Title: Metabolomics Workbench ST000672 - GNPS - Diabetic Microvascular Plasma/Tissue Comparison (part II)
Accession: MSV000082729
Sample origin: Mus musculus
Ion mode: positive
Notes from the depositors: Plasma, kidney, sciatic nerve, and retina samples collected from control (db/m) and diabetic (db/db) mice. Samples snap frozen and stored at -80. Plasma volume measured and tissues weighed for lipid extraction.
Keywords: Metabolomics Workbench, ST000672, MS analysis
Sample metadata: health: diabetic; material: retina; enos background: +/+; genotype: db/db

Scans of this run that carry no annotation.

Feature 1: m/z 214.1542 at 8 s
- MAJOR, above 30% of base peak: 197.1187 113.0293 127.0817 155.0738
- MODERATE, 5-30%: 85.0373 172.1390 131.0753 88.1093
- MINOR, below 5%: 172.9778 197.0867 197.1448 84.0776 77.0372 154.0795 172.0947

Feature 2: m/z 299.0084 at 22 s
- MAJOR, above 30% of base peak: 135.0028 299.0093
- MODERATE, 5-30%: 217.0803 217.0053

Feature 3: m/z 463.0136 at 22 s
- MAJOR, above 30% of base peak: 299.0091 135.0029 463.0154
- MODERATE, 5-30%: 217.0789 381.0880 217.0061
- MINOR, below 5%: 299.1235 299.0815

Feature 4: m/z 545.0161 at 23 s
- MAJOR, above 30% of base peak: 545.0162 299.0089 135.0024 463.0122
- MODERATE, 5-30%: 381.0888 268.9964 217.0815 186.9948 381.0103
- MINOR, below 5%: 217.0070 299.0891 299.1245

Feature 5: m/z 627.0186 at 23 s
- MAJOR, above 30% of base peak: 627.0223 299.0089 463.0139 545.0178
- MODERATE, 5-30%: 135.0033 268.9978 545.0902 186.9957 433.0041 381.0873 217.0807
- MINOR, below 5%: 566.9186 299.0826 217.0067 484.9383 425.1266

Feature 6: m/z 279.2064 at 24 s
- MAJOR, above 30% of base peak: 279.2065 206.1174 98.9756
- MODERATE, 5-30%: 149.0238 158.9963 159.0324 123.1176 201.0447 219.0552
- MINOR, below 5%: 178.1207 219.0167 140.0703 219.0914 262.1811 188.1053 205.0845 81.0710

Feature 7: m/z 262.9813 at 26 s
- MAJOR, above 30% of base peak: 262.9822 104.9931
- MODERATE, 5-30%: 143.0552 203.1121 101.0088 132.1383 161.0691 83.0011 203.0730 246.1410 143.0224 180.9783
- MINOR, below 5%: 203.0532 245.0351 245.1412 220.9811 203.0373 86.0951 186.1164 166.0783 143.0345 221.1270

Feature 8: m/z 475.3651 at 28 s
- MAJOR, above 30% of base peak: 475.3631 376.2586 88.1135
- MODERATE, 5-30%: 89.1170 100.1134

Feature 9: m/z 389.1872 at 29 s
- MAJOR, above 30% of base peak: 389.1842 105.0702
- MODERATE, 5-30%: 106.0750 107.0780 372.2275 372.3299 122.0701 345.0242 269.1357
- MINOR, below 5%: 121.0637 372.2077 93.0730

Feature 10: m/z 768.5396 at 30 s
- MAJOR, above 30% of base peak: 376.2580 393.2845
- MODERATE, 5-30%: 768.5344 751.5093

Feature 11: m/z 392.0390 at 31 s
- MAJOR, above 30% of base peak: 149.0260 375.2451 376.2609 271.9421 150.0280
- MODERATE, 5-30%: 375.0562 167.0342 375.2179 374.2512 350.9891 308.1937 292.1978 207.1050 357.2483

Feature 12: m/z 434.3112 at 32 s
- MAJOR, above 30% of base peak: 434.3133
- MODERATE, 5-30%: 417.2176 59.0635
- MINOR, below 5%: 389.1869 119.0870 120.0896 376.2589 135.0816 283.1451 388.1875 136.0824 121.0932 282.1432 106.0752 105.0722 297.1216 269.1300

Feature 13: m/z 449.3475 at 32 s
- MAJOR, above 30% of base peak: 449.3500
- MODERATE, 5-30%: 74.0988 376.2601
- MINOR, below 5%: 275.1669 432.2021 293.1853 432.1858 414.1878 302.1904

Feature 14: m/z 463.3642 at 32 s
- MAJOR, above 30% of base peak: 463.3641 88.1139
- MODERATE, 5-30%: 376.2597

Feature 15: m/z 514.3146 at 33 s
- MAJOR, above 30% of base peak: 514.3159
- MODERATE, 5-30%: 100.1138 415.2120 119.0866
- MINOR, below 5%: 135.0808 83.0878 512.6802 281.1350 55.0593

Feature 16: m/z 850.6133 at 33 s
- MAJOR, above 30% of base peak: 475.3643
- MODERATE, 5-30%: 850.6159 376.2614
- MINOR, below 5%: 790.4645

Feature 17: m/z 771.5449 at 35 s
- MAJOR, above 30% of base peak: 377.2641 378.2664 771.5421 395.2918 394.2894 376.2592 379.2688
- MODERATE, 5-30%: 754.5209 393.2867 396.2941

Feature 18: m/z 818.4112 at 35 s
- MAJOR, above 30% of base peak: 415.2113 432.2379 818.4092
- MODERATE, 5-30%: 387.1808 404.2074 119.0862
- MINOR, below 5%: 281.1378

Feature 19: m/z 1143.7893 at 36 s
- MAJOR, above 30% of base peak: 768.5366 393.2863 376.2597 1143.7865 751.5101

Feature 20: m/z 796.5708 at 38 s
- MAJOR, above 30% of base peak: 421.3173 376.2602
- MODERATE, 5-30%: 409.1619 796.5671 410.1674

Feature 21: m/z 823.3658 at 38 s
- MAJOR, above 30% of base peak: 437.1934 823.3685
- MODERATE, 5-30%: 409.1633

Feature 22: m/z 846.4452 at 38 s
- MAJOR, above 30% of base peak: 415.2126 432.2392 846.4396
- MODERATE, 5-30%: 119.0862 281.1381

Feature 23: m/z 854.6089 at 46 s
- MAJOR, above 30% of base peak: 463.3625 479.3568
- MODERATE, 5-30%: 854.6028

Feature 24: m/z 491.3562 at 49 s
- MAJOR, above 30% of base peak: 491.3602 392.2548
- MODERATE, 5-30%: 308.1969 374.2421 100.1135

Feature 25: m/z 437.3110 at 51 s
- MAJOR, above 30% of base peak: 437.3132 392.2563 308.1964 256.9634 374.2426
- MODERATE, 5-30%: 420.3134 303.1237 377.2041 207.1148 377.0418 377.1600 354.2220 88.1163 377.2521
- MINOR, below 5%: 224.1386 420.3469

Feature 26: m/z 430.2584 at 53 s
- MAJOR, above 30% of base peak: 430.2604 88.1136
- MODERATE, 5-30%: 279.1359 413.1722 100.1149 102.1284 310.1727
- MINOR, below 5%: 230.2497 269.2827

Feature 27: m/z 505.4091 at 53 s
- MAJOR, above 30% of base peak: 505.4092 408.3403 425.3641
- MODERATE, 5-30%: 88.1123
- MINOR, below 5%: 239.1630 383.1633 105.0714 89.0659

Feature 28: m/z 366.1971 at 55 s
- MAJOR, above 30% of base peak: 279.0956 88.1129
- MODERATE, 5-30%: 201.0458 293.2325 366.1919 279.1938 223.1159 306.1146 306.1689 306.2826
- MINOR, below 5%: 348.2067

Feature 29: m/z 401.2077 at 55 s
- MAJOR, above 30% of base peak: 401.2098 88.1141 59.0641
- MODERATE, 5-30%: 296.9616 89.1177 341.1945 236.9279 341.1019 318.1354 236.9768 278.9816 239.1774 217.1543 102.1269 100.1186 384.2753 383.3297
- MINOR, below 5%: 340.9716

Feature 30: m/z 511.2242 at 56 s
- MAJOR, above 30% of base peak: 511.2242
- MODERATE, 5-30%: 393.1445 433.1835 119.0856 333.1259
- MINOR, below 5%: 215.0461 315.0954 451.2230 478.3486 293.0929 509.6010 175.0146

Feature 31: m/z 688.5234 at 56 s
- MAJOR, above 30% of base peak: 688.5186
- MODERATE, 5-30%: 503.3030
- MINOR, below 5%: 503.3276 133.0796 88.1096

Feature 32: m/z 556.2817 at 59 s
- MAJOR, above 30% of base peak: 511.2224 556.2795
- MODERATE, 5-30%: 393.1463 371.2324 433.1770
- MINOR, below 5%: 119.0852

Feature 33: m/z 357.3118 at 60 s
- MAJOR, above 30% of base peak: 357.3111 59.0630
- MODERATE, 5-30%: 88.1132 316.1785 88.1207 228.1331 340.3548 326.1764 157.0934 256.9563 137.1239 237.0098 338.9676
- MINOR, below 5%: 256.1593 227.1237 153.1244 339.2652 255.9684

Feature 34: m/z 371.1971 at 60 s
- MAJOR, above 30% of base peak: 268.2632 371.2018 59.0635
- MODERATE, 5-30%: 353.2326 88.1112 311.2210
- MINOR, below 5%: 259.1998

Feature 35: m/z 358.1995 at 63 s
- MAJOR, above 30% of base peak: 341.0929 256.9623
- MODERATE, 5-30%: 358.2018 313.1404 149.0236
- MINOR, below 5%: 341.2258

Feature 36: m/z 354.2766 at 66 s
- MAJOR, above 30% of base peak: 88.1133 354.2780
- MODERATE, 5-30%: 337.2268 313.2128 59.0639 101.0576 74.0989
- MINOR, below 5%: 203.1499

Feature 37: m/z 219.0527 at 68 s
- MAJOR, above 30% of base peak: 98.9756
- MODERATE, 5-30%: 159.0322 158.9969 189.1243 219.0541

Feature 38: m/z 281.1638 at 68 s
- MAJOR, above 30% of base peak: 151.0281 150.0261 149.0220 281.1652
- MODERATE, 5-30%: 207.0921 57.0737
- MINOR, below 5%: 98.9759 206.0819

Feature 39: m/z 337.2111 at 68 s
- MAJOR, above 30% of base peak: 59.0625 337.2118
- MODERATE, 5-30%: 216.9471 236.1411 295.2014 256.9631

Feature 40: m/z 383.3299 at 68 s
- MAJOR, above 30% of base peak: 383.3296 301.1428
- MODERATE, 5-30%: 320.2537 88.1143 59.0639 322.9664
- MINOR, below 5%: 218.9384 325.2787 322.9911 282.1496 256.9633 323.2310 180.9816 172.9777

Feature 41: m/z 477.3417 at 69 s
- MAJOR, above 30% of base peak: 390.2376 102.1275 477.3394
- MODERATE, 5-30%: 88.1150 459.3031 306.1814 301.1297

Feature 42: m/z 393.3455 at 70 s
- MAJOR, above 30% of base peak: 376.2587
- MODERATE, 5-30%: 393.3488 320.2591
- MINOR, below 5%: 302.1866

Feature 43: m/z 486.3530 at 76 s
- MAJOR, above 30% of base peak: 486.3581
- MODERATE, 5-30%: 88.1135 100.1121 387.1613 399.2563 383.1109
- MINOR, below 5%: 387.1753 468.3514 382.0646 469.2039 102.1302 469.1930 83.0874 399.3607

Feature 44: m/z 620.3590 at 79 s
- MAJOR, above 30% of base peak: 620.3559 540.4448
- MODERATE, 5-30%: 523.4194 88.1126 603.4243 523.4639

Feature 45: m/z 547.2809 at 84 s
- MAJOR, above 30% of base peak: 530.3704 547.2837
- MODERATE, 5-30%: 404.2407 292.2335 247.2027 291.2305 184.0751 209.1127 530.1997 165.0904 529.3702 383.1428 59.0622 210.1189 133.0916 336.2623 489.3113 248.2021 133.0835 89.0583 530.1663 178.1189 177.1078
- MINOR, below 5%: 292.2593

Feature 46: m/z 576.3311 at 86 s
- MAJOR, above 30% of base peak: 576.3302 496.4172
- MODERATE, 5-30%: 88.1132 479.3920
- MINOR, below 5%: 285.2785 559.3635 559.3868 435.2352 283.1744

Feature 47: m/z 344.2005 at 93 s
- MAJOR, above 30% of base peak: 327.0782 327.0056
- MODERATE, 5-30%: 98.9839 250.9981 174.9910 344.2011 215.0241 327.1979
- MINOR, below 5%: 233.0332 251.0501 153.0697

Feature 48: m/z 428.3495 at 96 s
- MAJOR, above 30% of base peak: 368.1974
- MODERATE, 5-30%: 428.3490 367.1957 100.1129
- MINOR, below 5%: 271.1497 88.1126

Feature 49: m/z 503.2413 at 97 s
- MAJOR, above 30% of base peak: 444.2863 486.3544 105.0733 459.1266 88.1122 503.2342 485.3682 119.0908 405.3609
- MODERATE, 5-30%: 383.1784 340.2976 133.0865 444.2636 133.0621 133.0710 406.3675

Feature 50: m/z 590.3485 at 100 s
- MAJOR, above 30% of base peak: 590.3467
- MODERATE, 5-30%: 88.1129 510.4360 493.4098 486.1444
- MINOR, below 5%: 573.3937 530.1684 133.0871 503.2443 530.1234 531.2389 528.1681 505.2289 546.1044 588.4315 588.4733 468.1398 442.1740 299.3035 283.1743

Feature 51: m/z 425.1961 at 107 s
- MAJOR, above 30% of base peak: 425.1991
- MODERATE, 5-30%: 408.3388
- MINOR, below 5%: 240.1519 239.1480 133.0850 383.1833 393.1479 408.2558 304.9065 175.9232 88.1141 304.9761 102.1255 365.1654 326.2755 89.0629 260.9640 323.2309 407.2849 343.1788 338.2126 178.1127 152.1062
